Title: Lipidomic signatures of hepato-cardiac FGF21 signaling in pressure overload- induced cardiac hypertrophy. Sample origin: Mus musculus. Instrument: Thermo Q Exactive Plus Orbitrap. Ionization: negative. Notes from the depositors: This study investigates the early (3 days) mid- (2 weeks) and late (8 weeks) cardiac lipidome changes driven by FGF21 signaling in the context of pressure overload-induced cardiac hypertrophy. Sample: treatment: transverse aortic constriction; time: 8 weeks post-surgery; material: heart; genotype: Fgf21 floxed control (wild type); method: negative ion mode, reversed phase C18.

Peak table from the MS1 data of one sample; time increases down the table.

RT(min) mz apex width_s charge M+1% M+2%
9.12 206.850 1.8e5 15 - - -
9.12 763.549 1.4e5 10 - - -
9.12 303.233 7.7e4 9 - - -
9.12 181.856 7.7e4 14 - - -
9.12 619.022 6.1e4 26 - - -
9.12 884.466 6.0e4 4 - - -
9.12 509.044 6.0e4 26 - - -
9.12 609.038 6.0e4 42 - - -
9.12 707.054 6.0e4 5 - - -
9.12 575.016 6.0e4 22 - - -
9.12 425.026 5.9e4 4 - - -
9.12 595.023 5.9e4 43 - - -
9.13 834.528 2.6e5 13 1 55 -
9.13 914.471 2.3e5 15 - - -
9.13 511.021 6.1e4 6 - - -
9.13 633.037 6.0e4 27 - - -
9.14 179.856 1.1e5 16 - - -
9.14 208.848 9.7e4 14 - - -
9.14 283.264 8.2e4 22 - - -
9.14 431.016 8.2e4 18 - - -
9.14 211.846 7.5e4 15 - - -
9.14 487.021 7.3e4 56 - - -
9.14 495.029 7.2e4 31 - - -
9.14 265.011 6.9e4 57 - - -
9.14 623.017 6.7e4 5 - - -
9.14 541.031 5.9e4 10 - - -
9.14 948.428 5.8e4 7 - - -
9.15 581.527 4.0e5 19 - - -
9.15 174.860 3.3e5 17 - - -
9.15 210.848 2.2e5 15 - - -
9.15 182.861 2.2e5 16 - - -
9.15 801.565 2.0e5 11 - - -
9.15 184.858 8.8e4 13 - - -
9.15 816.633 7.8e4 11 - - -
9.15 363.029 6.2e4 5 - - -
9.15 543.047 6.1e4 56 - - -
9.15 230.988 5.9e4 7 - - -
9.16 349.013 6.7e4 28 - - -
9.17 762.567 2.5e5 18 1 52 -
9.17 176.858 2.3e5 12 - - -
9.17 214.851 1.4e5 15 - - -
9.17 709.648 7.0e4 21 - - -
9.17 1029.874 6.3e4 14 - - -
9.19 892.481 3.1e5 7 1 57 24
9.19 212.849 3.1e5 15 - - -
9.19 179.859 2.3e5 15 - - -
9.19 582.530 1.7e5 15 - - -
9.19 214.846 1.1e5 14 - - -
9.19 201.879 1.0e5 15 - - -
9.19 253.119 7.4e4 44 - - -
9.19 371.015 7.4e4 25 - - -
9.19 968.437 7.1e4 4 1 93 106
9.19 547.022 6.9e4 57 - - -
9.19 860.543 6.9e4 8 - - -
9.19 747.617 6.0e4 18 - - -
9.19 605.026 5.9e4 26 - - -
9.20 177.859 3.8e5 16 - - -
9.20 584.527 1.4e5 9 1 48 -
9.20 212.845 8.2e4 14 - - -
9.20 209.880 7.5e4 21 - - -
9.21 940.487 7.7e4 8 - - -
9.21 206.878 6.7e4 14 - - -
9.22 941.485 1.8e5 8 1 52 26
9.22 433.012 6.7e4 27 - - -
9.22 301.866 6.5e4 18 - - -
9.24 156.065 7.0e4 26 - - -
9.26 820.587 2.9e5 8 1 47 13
9.26 367.020 6.5e4 15 - - -
9.26 455.014 6.1e4 24 - - -
9.26 533.042 6.0e4 19 - - -
9.26 302.865 5.9e4 10 - - -
9.27 230.931 7.0e4 16 - - -
9.27 163.888 5.9e4 13 - - -
9.28 334.856 2.7e5 14 - - -
9.28 248.826 2.7e5 18 - - -
9.28 330.858 2.3e5 14 - - -
9.28 333.857 2.3e5 15 - - -
9.28 818.572 1.0e5 10 1 71 -
9.28 212.910 1.0e5 16 - - -
9.28 247.824 9.8e4 12 - - -
9.28 216.853 9.8e4 15 - - -
9.28 217.878 9.0e4 10 - - -
9.28 227.907 8.3e4 9 - - -
9.28 304.866 8.2e4 16 - - -
9.28 215.845 8.1e4 10 - - -
9.28 162.887 6.7e4 23 - - -
9.30 244.897 4.0e5 8 - - -
9.30 199.850 3.9e5 11 - - -
9.30 242.823 3.0e5 14 - - -
9.30 245.824 2.8e5 13 - - -
9.30 201.858 2.8e5 14 - - -
9.30 198.903 1.9e5 8 - - -
9.30 335.857 1.7e5 16 - - -
9.30 183.916 1.2e5 9 - - -
9.30 200.850 8.4e4 11 - - -
9.30 359.846 7.1e4 9 - - -
9.30 240.911 6.4e4 11 - - -
9.30 171.884 6.2e4 6 - - -
9.30 259.901 5.9e4 11 - - -
9.32 245.895 2.4e5 8 - - -
9.32 243.906 1.2e5 15 - - -
9.33 202.856 7.1e4 29 - - -
9.33 226.909 6.5e4 7 - - -
9.35 868.609 1.9e5 11 1 47 -
9.35 770.572 1.0e5 10 1 48 -
9.35 161.888 6.5e4 20 - - -
9.36 834.603 1.4e5 10 - - -
9.36 342.856 8.9e4 13 - - -
9.36 233.930 7.6e4 23 - - -
9.36 172.889 6.2e4 20 - - -
9.36 791.592 5.7e4 9 - - -
9.37 300.992 7.3e4 29 - - -
9.37 1143.850 7.2e4 43 - - -
9.37 218.129 6.3e4 49 - - -
9.37 301.012 6.0e4 21 - - -
9.38 158.892 3.0e5 29 - - -
9.38 243.953 7.0e4 13 - - -
9.38 230.988 5.8e4 3 - - -
9.39 835.607 9.5e4 9 - - -
9.39 164.888 9.3e4 22 - - -
9.39 175.888 8.0e4 25 - - -
9.39 417.018 5.9e4 16 - - -
9.41 176.858 7.4e4 12 - - -
9.43 891.469 3.9e5 15 - - -
9.43 712.529 1.8e5 11 1 54 -
9.43 1141.844 1.6e5 43 1 81 -
9.43 844.596 1.2e5 23 - - -
9.43 598.517 5.7e4 11 - - -
9.44 210.848 1.2e5 4 - - -
9.44 319.002 6.7e4 16 - - -
9.44 399.010 6.3e4 19 - - -
9.44 219.004 6.3e4 27 - - -
9.46 810.528 9.3e4 14 1 50 -
9.46 609.038 6.2e4 30 - - -
9.46 601.031 6.1e4 152 - - -
9.46 159.978 5.8e4 59 - - -
9.47 892.471 2.2e5 12 1 29 -
9.47 230.988 6.6e4 20 - - -
9.49 208.848 8.9e4 18 - - -
9.49 257.005 6.3e4 203 - - -
9.50 815.629 3.8e5 14 1 49 22
9.50 920.421 3.8e5 8 1 35 46
9.50 178.858 3.3e5 7 - - -
9.50 918.421 2.7e5 9 1 79 -
9.50 917.421 2.4e5 9 - - -
9.50 206.850 2.1e5 8 - - -
9.50 1486.086 2.1e5 9 1 97 57
9.50 209.849 2.0e5 13 - - -
9.50 176.858 2.0e5 10 - - -
9.50 914.422 1.9e5 8 1 42 63
9.50 211.849 1.2e5 16 - - -
9.50 325.181 1.2e5 46 - - -
9.50 840.471 8.5e4 5 - - -
9.50 481.013 7.4e4 20 - - -
9.50 701.584 6.2e4 20 - - -
9.50 252.990 6.1e4 7 - - -
9.50 517.031 6.1e4 20 - - -
9.52 210.848 2.0e5 14 - - -
9.52 726.645 1.5e5 14 1 36 -
9.52 212.845 8.0e4 17 - - -
9.52 555.029 6.8e4 7 - - -
9.52 211.846 6.4e4 17 - - -
9.52 381.020 6.2e4 25 - - -
9.52 1044.857 6.2e4 25 1 85 -
9.52 621.038 6.1e4 12 - - -
9.53 582.530 1.4e5 22 - - -
9.53 850.469 1.1e5 10 1 66 -
9.53 858.461 1.0e5 10 - - -
9.55 877.477 2.4e5 9 - - -
9.55 838.597 1.7e5 15 1 50 -
9.55 179.856 1.6e5 12 - - -
9.55 181.856 8.2e4 16 - - -
9.55 267.010 7.2e4 8 - - -
9.55 184.858 6.4e4 22 - - -
9.55 607.022 6.2e4 12 - - -
9.56 890.466 4.0e5 11 - - -
9.56 178.858 2.8e5 3 - - -
9.56 730.619 1.9e5 18 - - -
9.56 765.586 1.8e5 20 - - -
9.56 569.024 7.5e4 13 - - -
9.57 1027.867 3.3e5 16 1 68 -
9.57 872.477 2.3e5 9 1 64 -
9.57 712.510 8.4e4 7 - - -
9.57 1007.898 7.5e4 20 - - -
9.57 559.041 6.8e4 72 - - -
9.57 611.034 6.1e4 51 - - -
9.59 1326.071 6.7e4 7 1 119 -
9.60 725.642 3.1e5 17 - - -
9.60 179.859 2.5e5 16 - - -
9.60 922.476 2.4e5 13 - - -
9.60 182.861 2.3e5 18 - - -
9.60 550.521 1.5e5 8 - - -
9.60 214.851 1.5e5 15 - - -
9.60 650.447 1.0e5 7 - - -
9.60 709.647 8.4e4 19 - - -
9.60 474.286 8.3e4 18 - - -
9.60 643.041 7.5e4 62 - - -
9.60 577.032 7.2e4 32 - - -
9.60 309.175 6.6e4 24 - - -
9.60 353.201 6.6e4 15 - - -
